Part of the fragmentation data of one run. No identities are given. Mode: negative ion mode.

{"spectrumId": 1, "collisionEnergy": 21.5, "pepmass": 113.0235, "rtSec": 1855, "mz_values": [68.9942, 59.0487, 57.0331], "intensity_values": [100, 2, 1]}

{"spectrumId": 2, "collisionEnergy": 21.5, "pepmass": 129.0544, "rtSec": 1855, "mz_values": [129.0546, 101.0229, 85.0280, 61.9868, 53.0103], "intensity_values": [27, 34, 100, 15, 15]}

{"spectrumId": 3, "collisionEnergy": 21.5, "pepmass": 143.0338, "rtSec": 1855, "mz_values": [143.0340, 140.1428, 113.9250, 99.0437], "intensity_values": [100, 50, 90, 100]}

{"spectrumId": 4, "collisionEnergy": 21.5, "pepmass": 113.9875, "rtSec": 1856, "mz_values": [113.9876, 97.9301, 71.0122, 69.9976, 68.9942, 67.9468, 59.0486, 57.0331], "intensity_values": [18, 2, 2, 87, 100, 2, 5, 4]}

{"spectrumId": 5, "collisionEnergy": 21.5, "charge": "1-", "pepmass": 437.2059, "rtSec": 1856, "mz_values": [112.9842, 68.9942], "intensity_values": [100, 9]}

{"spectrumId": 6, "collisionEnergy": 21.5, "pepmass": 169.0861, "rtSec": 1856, "mz_values": [169.0860, 125.0958, 125.0593, 123.0801, 97.0643, 71.0487], "intensity_values": [53, 100, 11, 7, 9, 8]}

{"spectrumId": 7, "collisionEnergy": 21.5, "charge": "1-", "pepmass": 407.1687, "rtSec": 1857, "mz_values": [337.9299, 233.9434, 233.9191, 151.8936, 112.9842, 68.9942], "intensity_values": [3, 4, 3, 4, 100, 5]}

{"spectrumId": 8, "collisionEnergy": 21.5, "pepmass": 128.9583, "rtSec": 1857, "mz_values": [101.0230, 85.0280, 52.9928, 52.9258], "intensity_values": [37, 100, 16, 18]}

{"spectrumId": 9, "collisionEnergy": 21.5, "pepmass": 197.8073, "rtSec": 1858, "mz_values": [197.8073, 162.8380, 160.8410, 112.9841, 103.9751, 101.9795, 69.0649, 61.9868], "intensity_values": [100, 26, 10, 4, 5, 2, 4, 1]}

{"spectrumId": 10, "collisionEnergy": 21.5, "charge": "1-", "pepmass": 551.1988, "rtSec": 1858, "mz_values": [112.9842, 69.9245, 68.9942], "intensity_values": [100, 4, 10]}

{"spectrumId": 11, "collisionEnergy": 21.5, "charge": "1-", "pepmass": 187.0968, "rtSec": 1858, "mz_values": [187.0968, 169.0859, 159.8927, 158.8916, 143.8980, 143.1061, 143.0706, 142.8972, 126.0993, 125.0959, 125.0595, 116.9273, 115.9193, 112.9843, 99.9242, 59.0122], "intensity_values": [100, 2, 16, 11, 7, 1, 2, 8, 2, 50, 1, 1, 2, 3, 4, 2]}

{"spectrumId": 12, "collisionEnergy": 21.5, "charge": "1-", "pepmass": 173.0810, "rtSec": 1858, "mz_values": [173.0810, 155.0701, 129.8779, 129.0907, 129.0545, 127.1114, 112.9841, 112.0836, 111.0801, 78.9532, 76.9573, 75.0072, 59.0123], "intensity_values": [100, 2, 5, 5, 6, 4, 10, 2, 60, 6, 5, 3, 7]}

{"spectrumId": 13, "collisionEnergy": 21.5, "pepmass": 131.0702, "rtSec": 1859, "mz_values": [131.0702, 116.0866, 113.9247, 99.9241, 87.0438, 85.0640, 59.0120, 58.9410], "intensity_values": [66, 11, 19, 16, 100, 29, 9, 14]}

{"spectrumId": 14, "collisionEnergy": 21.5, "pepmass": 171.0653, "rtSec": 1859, "mz_values": [171.0658, 127.1110, 127.0752, 117.0075, 112.9842, 109.0642, 103.0395, 102.9555, 91.0057, 76.9560, 74.9604, 68.9943, 59.0123, 51.9316], "intensity_values": [40, 9, 98, 7, 100, 10, 6, 7, 6, 50, 30, 9, 6, 5]}

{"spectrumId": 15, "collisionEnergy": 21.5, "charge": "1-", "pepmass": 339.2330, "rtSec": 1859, "mz_values": [339.2329, 163.1115], "intensity_values": [100, 4]}

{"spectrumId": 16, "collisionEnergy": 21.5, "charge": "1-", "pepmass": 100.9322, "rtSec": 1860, "mz_values": [101.0228, 100.9445, 100.9322, 100.9245, 99.9242], "intensity_values": [6, 52, 100, 67, 49]}

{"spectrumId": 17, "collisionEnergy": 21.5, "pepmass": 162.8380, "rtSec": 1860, "mz_values": [162.8381, 119.0489, 118.9914], "intensity_values": [100, 11, 8]}

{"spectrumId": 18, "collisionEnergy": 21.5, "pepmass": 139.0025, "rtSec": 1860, "mz_values": [139.0048, 111.0076, 96.9586], "intensity_values": [100, 88, 75]}

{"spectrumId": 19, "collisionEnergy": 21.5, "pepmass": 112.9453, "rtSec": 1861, "mz_values": [70.0799, 68.9942, 59.0487], "intensity_values": [1, 100, 2]}

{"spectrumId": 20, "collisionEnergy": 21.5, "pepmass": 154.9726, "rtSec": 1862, "mz_values": [154.9725, 112.9842, 111.0801, 111.0437, 101.0369, 96.9588, 70.0798, 70.0757, 68.9942, 60.9856, 58.9899], "intensity_values": [3, 100, 3, 3, 1, 1, 7, 2, 18, 27, 14]}

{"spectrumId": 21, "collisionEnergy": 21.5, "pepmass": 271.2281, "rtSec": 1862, "mz_values": [271.2278, 226.9775, 225.2211, 213.0040, 177.8441, 112.9842, 68.9943, 59.0122, 52.0497], "intensity_values": [92, 4, 2, 1, 7, 100, 4, 3, 2]}

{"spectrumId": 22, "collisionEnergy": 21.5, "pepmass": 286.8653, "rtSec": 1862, "mz_values": [286.8676, 254.8753, 254.8495, 218.8722, 163.1537, 160.8878, 112.9841], "intensity_values": [3, 100, 6, 3, 3, 12, 17]}

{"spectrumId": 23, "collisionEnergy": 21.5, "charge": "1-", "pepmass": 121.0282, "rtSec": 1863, "mz_values": [121.0281, 94.0284, 61.9868, 50.0584], "intensity_values": [100, 4, 2, 2]}

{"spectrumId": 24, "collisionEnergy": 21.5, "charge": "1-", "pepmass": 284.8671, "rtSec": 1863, "mz_values": [284.8669, 280.1320, 252.8985, 252.8770, 190.7894, 158.8895, 112.9840], "intensity_values": [4, 2, 2, 100, 2, 12, 9]}

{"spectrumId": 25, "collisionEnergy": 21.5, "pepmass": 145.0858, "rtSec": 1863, "mz_values": [145.0861, 116.9272, 116.9195, 115.9193, 102.0565, 101.9323, 101.0593, 100.9321, 99.9244, 99.0799, 83.0487], "intensity_values": [28, 6, 10, 100, 3, 6, 35, 31, 7, 18, 37]}

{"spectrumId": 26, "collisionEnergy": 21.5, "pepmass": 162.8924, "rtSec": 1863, "mz_values": [162.8925, 125.8710, 119.0489, 118.9913, 70.9466], "intensity_values": [100, 2, 6, 5, 1]}

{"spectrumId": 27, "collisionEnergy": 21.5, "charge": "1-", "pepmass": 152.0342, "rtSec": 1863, "mz_values": [152.0341, 122.0355, 109.0282, 108.0439, 101.1106, 78.9574], "intensity_values": [100, 3, 2, 4, 2, 4]}

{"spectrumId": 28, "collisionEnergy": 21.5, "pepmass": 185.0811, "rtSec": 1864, "mz_values": [185.0814, 156.8936, 141.0908, 141.0546, 140.8985, 125.0959, 123.0799, 97.0641, 52.9985], "intensity_values": [73, 100, 100, 9, 66, 49, 10, 10, 6]}

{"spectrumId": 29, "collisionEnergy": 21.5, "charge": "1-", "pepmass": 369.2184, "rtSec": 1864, "mz_values": [295.1815, 233.1656, 232.9868, 174.7836, 159.9193, 70.0862], "intensity_values": [100, 67, 15, 4, 4, 40]}

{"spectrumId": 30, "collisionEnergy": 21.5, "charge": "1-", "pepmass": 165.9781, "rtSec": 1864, "mz_values": [165.9780, 134.0057, 123.0797, 122.0594, 122.0239, 57.9743, 52.9147], "intensity_values": [100, 1, 1, 1, 1, 1, 1]}

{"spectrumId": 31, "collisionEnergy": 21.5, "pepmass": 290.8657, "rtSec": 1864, "mz_values": [290.8645, 258.8756, 208.2254, 164.8879], "intensity_values": [2, 100, 1, 11]}

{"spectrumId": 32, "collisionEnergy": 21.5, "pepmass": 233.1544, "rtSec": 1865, "mz_values": [233.1518, 208.9667, 201.9404, 201.8627, 200.9394, 200.8653, 188.9419, 187.9333, 176.9410, 174.8856, 159.8927, 159.0651, 158.8927, 158.8832, 157.8842, 138.9988, 137.0027, 112.9841, 97.0644, 83.0486], "intensity_values": [100, 1, 14, 3, 15, 4, 8, 2, 2, 1, 3, 4, 3, 1, 4, 39, 3, 11, 1, 1]}

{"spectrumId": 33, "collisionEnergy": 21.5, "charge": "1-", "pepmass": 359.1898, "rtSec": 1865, "mz_values": [303.9333, 300.1487, 295.1808, 233.1653, 139.0349, 112.9844, 88.8795, 84.9754], "intensity_values": [17, 17, 35, 100, 20, 31, 19, 16]}

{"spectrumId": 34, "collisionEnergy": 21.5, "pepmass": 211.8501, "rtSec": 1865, "mz_values": [211.8481, 180.8583, 179.8582, 167.1062, 118.9228], "intensity_values": [13, 49, 100, 4, 2]}

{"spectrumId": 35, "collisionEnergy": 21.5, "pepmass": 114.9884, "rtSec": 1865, "mz_values": [114.9882, 99.9244, 97.9297, 71.0123, 69.9976, 68.9942], "intensity_values": [9, 49, 9, 8, 6, 100]}

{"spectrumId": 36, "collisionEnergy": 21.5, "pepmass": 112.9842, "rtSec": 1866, "mz_values": [112.9842, 68.9942, 59.0487], "intensity_values": [9, 100, 2]}

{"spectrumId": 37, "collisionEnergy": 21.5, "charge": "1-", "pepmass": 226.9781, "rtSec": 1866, "mz_values": [112.9842, 71.0589, 68.9942], "intensity_values": [100, 1, 7]}

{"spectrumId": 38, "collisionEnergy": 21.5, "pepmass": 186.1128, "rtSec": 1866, "mz_values": [186.1126, 169.0860, 158.8919, 148.8634, 143.0699, 142.8970, 142.1226, 142.0945, 126.0992, 125.0958, 114.0542, 112.9843, 61.9287, 55.0205], "intensity_values": [100, 2, 15, 2, 2, 7, 2, 2, 2, 58, 1, 2, 2, 1]}

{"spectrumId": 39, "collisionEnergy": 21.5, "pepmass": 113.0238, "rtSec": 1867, "mz_values": [68.9942, 59.0487, 57.0331], "intensity_values": [100, 2, 1]}

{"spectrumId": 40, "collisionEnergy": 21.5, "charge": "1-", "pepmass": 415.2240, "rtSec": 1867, "mz_values": [402.0429, 213.9118, 212.9102, 210.9169, 126.0995, 112.9844, 70.9225, 70.9183], "intensity_values": [29, 28, 28, 26, 28, 39, 100, 43]}

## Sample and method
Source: Solanum lycopersicum
Instrument: Thermo Q Exactive Plus Orbitrap
Study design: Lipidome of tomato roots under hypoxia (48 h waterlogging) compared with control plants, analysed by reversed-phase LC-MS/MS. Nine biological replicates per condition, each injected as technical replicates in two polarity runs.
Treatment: hypoxia (48 h waterlogging)
Method: C30 reversed phase, negative mode
Strain: Moneymaker
Material: roots
Extract: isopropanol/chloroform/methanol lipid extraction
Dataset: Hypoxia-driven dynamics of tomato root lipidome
